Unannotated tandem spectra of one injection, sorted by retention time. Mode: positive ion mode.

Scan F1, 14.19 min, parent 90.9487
88.0239 100
79.0184 62
90.9496 40
86.0176 17
88.0064 15
87.0039 14
78.9998 13

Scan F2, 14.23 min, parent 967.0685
922.0045 100
923.0237 47
602.8781 15
353.3653 14
603.9954 13
229.9241 12
339.9407 12
349.7198 11
431.9406 11
539.9791 11
835.9381 10
846.6158 10
534.6519 10
746.6232 10
924.0498 10
821.2031 9
296.9835 9
563.5264 9
615.1332 8
661.9029 8
820.8327 7
886.5321 7
888.5072 7
191.0068 7
581.6632 7
657.9890 7
678.9734 7
805.5466 7
233.1544 7
319.9323 7
907.9864 7
249.9011 6
790.0048 6
235.9813 6
268.9211 6
921.2849 6

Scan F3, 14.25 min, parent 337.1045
141.0016 100
251.8474 80
82.0251 78
164.0871 76
252.8795 74
316.8018 74
101.0594 72
198.9747 72
253.8558 72
263.9308 72
226.9167 70
127.0330 68
260.8865 68
118.9977 64
283.0853 64
306.9637 64
212.8678 62
188.8371 60
207.9688 60
279.0889 60
163.9389 54
265.0724 54
277.9729 54
213.0221 52
252.9789 52
269.0435 50
277.0365 50
314.1162 48
296.9589 46
328.8986 46
246.8898 42
261.1951 42
125.0967 40
149.0598 40
179.8757 40
292.9184 38

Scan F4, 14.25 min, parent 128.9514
128.9517 100
111.0833 18
88.9365 16
109.0319 13
84.0791 12
107.0181 11
118.9431 11
97.9626 11
116.0053 11
111.9720 10
100.9456 9
83.0847 9
106.9609 9
116.9741 9
111.0482 8
87.9487 8
124.9532 8
87.0063 7

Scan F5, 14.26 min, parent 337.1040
337.1050 100
277.1410 16
219.0342 12
206.9409 12
320.1958 11
252.9626 11
248.8480 10
298.9358 10
327.8955 10
181.9706 9
235.9714 9
254.8618 8
190.9437 8
205.0822 8
312.9459 8
307.9760 8
335.2493 8
267.9193 7
292.9141 7
157.9878 6
294.9386 6
311.0514 6
195.0159 6
311.8599 6
273.8377 6
227.9595 5
252.9144 4

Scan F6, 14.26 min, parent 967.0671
922.0173 100
923.0161 41
646.0540 15
321.9109 15
484.3613 15
628.7172 15
668.1438 14
887.9118 14
677.9713 14
643.7379 13
468.0110 13
728.6298 12
338.9012 11
487.8163 11
293.2079 11
528.0983 11
789.9749 11
83.0234 11
389.9359 11
814.6240 11
349.0144 10
588.2081 10
337.8513 10
339.9534 10
469.1675 9
769.9892 9
299.9276 9
362.9241 9
521.8047 9
583.9871 9
825.7413 9
814.0905 8
648.7531 7
839.2099 7
617.7314 7
795.9778 7

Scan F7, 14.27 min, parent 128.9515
128.9514 100
96.0092 9
118.0332 8
105.0320 8
85.0074 7
115.9432 7
84.0474 6
111.0808 6
88.9526 6
99.9510 6
110.0186 6
84.9605 5
103.9416 5
88.9707 4
117.0076 4
101.9443 3
114.9723 3

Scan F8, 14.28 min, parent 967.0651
922.0110 100
83.0226 21
248.9205 21
640.8632 15
388.9964 15
393.9625 15
303.0797 14
319.8638 14
340.9227 13
782.8436 13
229.9217 12
250.9199 12
490.8853 12
742.6252 12
715.6777 12
789.9966 12
497.8210 11
923.0187 11
427.4289 10
538.8213 10
673.6134 10
803.3151 10
941.9775 10
156.0428 10
173.9911 10
122.0565 9
204.9377 9
327.9833 9
436.8537 9
802.9291 9
924.0078 8
234.9603 8
344.9231 8
454.9354 8
223.0286 8
452.9408 8

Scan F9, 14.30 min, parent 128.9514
128.9511 100
88.9674 23
97.0079 14
106.0221 14
84.0815 11
88.9527 10
84.0159 10
127.0378 9
93.0935 9
100.0207 8
121.9555 8
83.0838 8
92.9461 8
118.9560 8

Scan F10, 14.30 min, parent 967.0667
922.0170 100
922.9971 25
565.9604 20
601.5920 15
380.4142 14
83.0185 13
523.9406 13
211.9319 12
366.8239 12
479.3415 12
558.6522 11
537.9187 11
546.9244 11
339.9373 11
758.8970 11
165.9388 10
862.5634 10
224.1335 10
155.9806 9
731.7085 9
833.1971 9
310.8457 9
167.9422 9
921.8939 9
722.7101 8
782.3867 8
898.5151 8
260.9714 8
729.1966 8
780.7691 8
248.9182 8
921.8066 8
960.0856 8
231.9841 7
570.9385 7
918.4174 7

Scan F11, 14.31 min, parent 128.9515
128.9504 100
117.0047 13
96.0220 10
126.0493 10
86.9997 9
96.9666 7
86.9629 7
96.9352 7
107.0164 7
116.0360 7
118.9664 6
113.9663 6
116.0221 6
87.9574 6
88.9314 6
88.9683 5
114.9773 3

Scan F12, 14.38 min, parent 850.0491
808.0002 100
808.9944 26
850.0438 16
248.9197 4
339.9430 4
675.9765 4
233.0920 3
227.9260 3
154.9972 3
245.9353 3
299.9312 3
683.6660 3
780.0091 3
471.9603 2
675.6191 2
175.0023 2
258.9630 2
515.6794 2
809.9977 2
807.8438 2
190.9503 2
243.9324 2
359.9678 2
431.9470 2
680.2807 2
799.3559 2
216.9650 2
708.6902 2
720.7686 2

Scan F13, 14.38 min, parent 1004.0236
943.9977 100
944.9863 33
922.0225 10
83.0256 9
943.8564 7
380.4628 7
87.0594 6
84.9578 5
491.7558 5
504.1696 5
306.1552 5
634.1794 5
651.0748 5
127.0028 4
249.9029 4
789.9641 4
767.6063 4
519.4984 4
664.8503 4
676.6631 4
235.2060 4
831.1538 3
1001.9361 3
555.5939 3
559.6351 3
901.9788 3
666.5558 3
763.4423 3
667.7689 3
276.8830 3
807.8881 3
115.0350 3
872.9172 3
945.9685 2
384.8705 2
944.2228 2

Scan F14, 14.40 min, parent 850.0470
808.0013 100
850.0512 22
808.9960 15
675.9972 6
227.9266 6
319.9272 6
695.9801 5
212.9163 5
245.9432 5
175.9877 5
320.9222 4
210.9173 4
583.9763 4
543.9586 4
807.8992 4
161.0338 4
185.9484 4
232.9198 3
390.6837 3
149.9929 3
556.2932 3
436.9489 3
451.9607 3
680.7486 3
391.8483 3
809.7579 3
359.9514 3
297.9718 3
814.1586 3
675.7489 3
693.9775 3
701.7947 3
236.9619 3
606.8763 3
647.2374 3
546.2849 3

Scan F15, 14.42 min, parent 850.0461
808.0020 100
850.0520 19
809.0017 17
245.9414 6
676.9829 5
164.9560 4
810.0067 4
234.9648 4
161.0313 4
228.9132 4
309.9667 4
543.9587 3
677.9929 3
471.9599 3
524.9449 3
324.9350 3
195.0772 3
319.9237 3
440.0001 3
655.9778 3
222.9398 3
246.9234 3
268.9174 3
290.9283 3
250.9136 2
250.9701 2
752.8400 2
182.9734 2
221.9531 2
243.9431 2
745.6833 2
808.0939 2
338.9595 2
312.8109 2
431.9699 2
459.2741 2

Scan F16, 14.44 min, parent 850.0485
807.9998 100
809.0054 26
850.0472 18
245.9395 10
675.9816 7
431.9417 6
807.8911 5
225.9277 5
299.9293 5
339.9442 4
721.0186 4
695.9792 4
181.9971 4
810.0015 3
751.5798 3
523.6357 3
348.9678 3
596.2232 3
208.9664 3
372.9559 3
263.9462 3
451.9424 3
639.5897 3
733.2358 3
172.9747 3
178.9999 3
246.8599 3
317.8767 3
693.9939 3
247.0138 2
329.9706 2
655.9755 2
699.1757 2
298.9203 2
573.7185 2
677.0045 2

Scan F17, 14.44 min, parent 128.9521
128.9518 100
110.9765 16
108.1338 12
84.0453 11
101.0589 11
83.0837 11
84.9637 10
90.9515 10
86.0171 9
111.0816 9
83.0475 8
88.9708 6

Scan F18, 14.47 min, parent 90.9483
88.0235 100
77.9988 21
79.8969 9

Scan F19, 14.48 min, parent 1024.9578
1024.9547 100
1001.9344 94
472.8050 25
817.9474 20
607.7067 19
321.9235 18
537.2500 18
720.1998 18
1003.9446 18
878.1577 17
1002.9355 17
523.9504 17
772.5569 17
892.9496 16
174.8982 15
656.6592 14
100.1026 14
344.9338 14
1015.9643 14
568.9074 13
828.7197 13
985.9682 13
713.1425 13
810.6717 13
556.6325 12
933.5865 12
912.2615 11
922.0334 11
983.9576 11
811.5332 11
212.9128 10
459.7939 10
533.8783 10
1023.0010 9
808.2244 9
825.5959 9

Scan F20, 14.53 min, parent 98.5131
96.0104 100
87.0048 67
77.9950 11
88.0221 6

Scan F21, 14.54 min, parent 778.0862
693.9828 100
736.0394 51
685.2031 17
444.7767 14
571.2806 12
173.0118 11
663.3138 11
740.2274 11
652.8013 10
255.9395 10
452.9412 9
476.9838 9
756.9738 9
387.7136 9
561.9778 9
723.0260 9
726.9197 9
424.1441 8
578.9051 8
597.9212 8
550.8893 8
468.7782 7
639.2857 7
182.9504 7
463.7739 7
688.7976 7
711.4928 7
565.9510 6
778.0871 6
613.9876 6
671.9921 6
753.7363 6
602.0460 6
605.8567 5
671.0853 5
733.1714 4

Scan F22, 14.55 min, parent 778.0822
693.9846 100
736.0253 37
154.9981 21
297.9765 20
261.9776 19
555.2400 19
580.7289 15
661.2931 15
193.0923 15
694.9780 15
624.7909 14
440.0505 14
533.6467 13
628.4905 13
290.8825 13
739.9655 12
211.9800 12
622.0338 12
373.8252 12
527.1150 12
623.9163 12
721.7422 12
737.0484 12
188.9181 11
324.7416 11
242.0163 10
272.9382 10
703.8721 10
225.9280 9
298.8384 9
439.9992 9
544.7266 9
243.9390 9
364.3555 9
465.0900 9
613.6449 8

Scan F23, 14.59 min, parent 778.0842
693.9899 100
736.0255 29
561.9681 20
587.1614 18
546.1977 18
369.9315 16
199.9940 15
487.7684 15
215.9730 15
736.0701 15
501.3233 14
446.1224 14
712.6743 14
707.1483 13
756.5452 13
389.9296 12
622.0316 12
349.9726 12
429.9554 12
246.9161 11
474.0441 11
304.7474 10
429.9105 10
586.6799 10
611.8889 10
654.7695 10
713.5945 10
154.9056 9
737.0312 9
282.9218 8
289.9412 8
297.9369 8
660.7114 7
714.3302 7
736.7523 7
695.9709 7

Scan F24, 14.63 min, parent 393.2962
149.0340 100
234.8574 95
301.9735 95
346.0255 95
368.8673 88
274.9369 85
312.3473 80
240.8929 78
327.9147 78
351.3909 78
215.0969 76
366.3540 76
366.2061 73
383.0007 73
382.8488 61
349.2013 59
296.9853 54
208.8866 46
222.0224 46
226.0419 44
325.0305 44
168.1279 41
304.3069 39
347.3119 39
149.1196 32

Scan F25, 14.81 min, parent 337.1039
337.1064 100
210.0042 29
251.9781 18
236.9409 17
329.8545 17
315.1723 14
121.8733 14
126.9493 14
216.9111 14
277.1443 14
142.9423 13
156.9948 13
196.8555 12
107.0879 12
123.0836 12
228.9059 12
277.0291 11
218.8651 8
264.9481 8

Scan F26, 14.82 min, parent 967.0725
922.0042 100
923.0057 13
733.8044 13
453.9473 13
923.0429 13
281.7896 11
504.7710 11
706.9445 11
645.6934 11
789.9864 11
162.8246 10
772.6349 10
279.9559 10
407.3792 10
370.9743 9
493.1171 9
560.6275 9
353.9522 9
748.0681 9
486.9168 9
690.5980 9
243.9344 8
319.9333 8
498.0291 8
584.9642 7
254.9701 7
641.6594 7
247.9316 7
361.8711 7
434.9567 7
486.9676 7
517.9639 7
118.0867 7
699.8821 7
814.8899 7
501.4189 6

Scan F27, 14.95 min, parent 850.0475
807.9976 100
850.0472 56
808.9993 17
675.9783 10
245.9357 7
254.9714 6
543.9560 6
655.9719 5
319.9372 5
288.0048 5
411.9466 4
563.9718 4
299.9245 4
236.9706 3
460.9900 3
583.9792 3
810.0153 3
451.9647 3
371.9778 3
208.9685 2
234.9644 2
175.9889 2
571.9304 2
349.9878 2
247.9338 2
308.3443 2
339.9412 2
328.9624 2
348.9777 2
472.9455 2
309.9733 2

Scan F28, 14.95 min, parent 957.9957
957.9864 100
825.9750 16
713.9639 10
616.1653 9
675.9690 9
260.9539 8
784.3000 8
805.9500 8
602.9180 8
579.9338 8
789.9827 8
447.9219 7
677.9714 7
489.9360 6
323.9941 5
389.9249 4
559.9793 3
915.9204 3

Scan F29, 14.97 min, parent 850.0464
808.0026 100
850.0488 75
809.0196 19
248.9131 13
675.9783 12
227.9233 11
247.9387 9
471.9662 9
246.9213 8
543.9648 8
237.9778 8
431.9454 7
256.9626 7
360.9310 7
254.9702 6
317.9380 6
250.9148 6
236.9681 6
175.9934 5
432.9324 5
137.9886 5
154.9990 5
655.9724 5
676.3648 5
810.0280 5
268.0102 5
180.0013 4
332.9842 4
584.9634 4
673.6734 4
299.9241 4
335.9560 4
234.9778 4
296.9578 4
92.0316 3
228.9093 3

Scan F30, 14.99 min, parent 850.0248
807.9990 100
809.0052 33
359.9412 13
675.9903 11
319.9380 9
299.9240 8
563.9554 8
391.9445 8
431.9489 7
175.9901 7
655.9667 7
234.9658 7
543.9520 6
237.9785 5
235.9725 5
656.0119 5
452.9314 5
561.9812 5
327.9848 5
284.7376 5
340.9323 5
461.0206 4
472.9518 4
320.9642 4
695.9899 4
127.9832 4
271.9432 4
441.9978 4
319.7526 4
348.9809 4
809.9889 4
154.9945 4
544.1658 4
806.8218 4
266.9292 4
411.9436 4

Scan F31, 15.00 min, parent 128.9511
128.9529 100
127.0511 18
89.9366 18
84.9590 16
81.0328 15
117.9453 15
116.9744 15
103.9485 14
79.0543 12
86.0346 12
105.9585 12
86.9902 10

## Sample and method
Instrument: maXis 4G
Study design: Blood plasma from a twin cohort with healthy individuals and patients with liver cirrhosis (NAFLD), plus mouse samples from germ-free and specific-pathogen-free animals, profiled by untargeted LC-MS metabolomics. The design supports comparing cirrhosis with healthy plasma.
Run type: blank
Project: Nobel twin study blood plasma
MassIVE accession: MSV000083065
